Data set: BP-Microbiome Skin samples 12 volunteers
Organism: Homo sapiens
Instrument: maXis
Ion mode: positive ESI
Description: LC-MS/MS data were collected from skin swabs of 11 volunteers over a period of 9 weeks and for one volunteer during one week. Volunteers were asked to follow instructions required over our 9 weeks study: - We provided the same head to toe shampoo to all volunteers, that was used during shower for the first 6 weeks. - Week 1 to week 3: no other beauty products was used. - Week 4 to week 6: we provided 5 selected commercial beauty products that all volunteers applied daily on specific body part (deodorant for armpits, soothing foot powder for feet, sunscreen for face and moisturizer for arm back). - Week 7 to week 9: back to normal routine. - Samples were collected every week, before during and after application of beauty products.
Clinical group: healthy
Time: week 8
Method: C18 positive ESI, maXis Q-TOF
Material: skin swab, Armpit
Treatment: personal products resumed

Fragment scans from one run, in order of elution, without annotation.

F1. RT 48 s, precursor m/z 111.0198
```text
77.999 = 29
87.003 = 100
96.008 = 29
97.027 = 31
99.012 = 42
100.012 = 9
100.030 = 35
102.032 = 42
```

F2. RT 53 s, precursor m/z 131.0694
```text
88.021 = 76
99.020 = 100
113.968 = 53
114.104 = 58
```

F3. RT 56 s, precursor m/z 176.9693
```text
112.962 = 14
117.092 = 100
125.004 = 56
128.953 = 27
133.990 = 8
141.955 = 42
142.958 = 31
151.002 = 36
153.952 = 40
157.936 = 53
157.971 = 37
158.011 = 34
159.968 = 83
```

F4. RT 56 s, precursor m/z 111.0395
```text
82.999 = 61
87.004 = 100
88.023 = 46
96.009 = 63
99.010 = 91
100.972 = 10
```

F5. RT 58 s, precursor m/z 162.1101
```text
84.957 = 85
125.988 = 58
139.986 = 26
143.997 = 100
145.083 = 52
145.119 = 28
153.115 = 5
```

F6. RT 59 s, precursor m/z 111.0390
```text
87.007 = 33
88.025 = 40
96.009 = 34
97.030 = 44
99.012 = 100
108.019 = 26
```

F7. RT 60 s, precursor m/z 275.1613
```text
125.057 = 52
129.061 = 40
130.048 = 50
135.939 = 44
140.070 = 100
189.018 = 31
203.180 = 45
207.038 = 50
217.008 = 37
217.161 = 56
257.149 = 44
257.254 = 38
259.155 = 50
275.165 = 32
```

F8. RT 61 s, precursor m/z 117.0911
```text
115.968 = 26
116.070 = 22
116.966 = 100
117.088 = 32
117.109 = 7
```

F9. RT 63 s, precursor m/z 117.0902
```text
96.038 = 87
104.986 = 94
105.038 = 65
111.971 = 70
114.038 = 27
117.089 = 100
```

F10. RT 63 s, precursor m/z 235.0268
```text
95.082 = 32
112.992 = 45
148.988 = 28
151.036 = 44
192.941 = 30
205.029 = 27
207.031 = 100
208.045 = 45
209.070 = 31
214.043 = 33
217.123 = 47
218.111 = 35
219.055 = 29
224.037 = 31
```

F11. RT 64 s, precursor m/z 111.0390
```text
79.017 = 41
87.003 = 64
91.026 = 100
100.018 = 66
```

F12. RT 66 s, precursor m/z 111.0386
```text
77.997 = 73
96.011 = 100
99.014 = 95
108.018 = 19
109.054 = 26
```
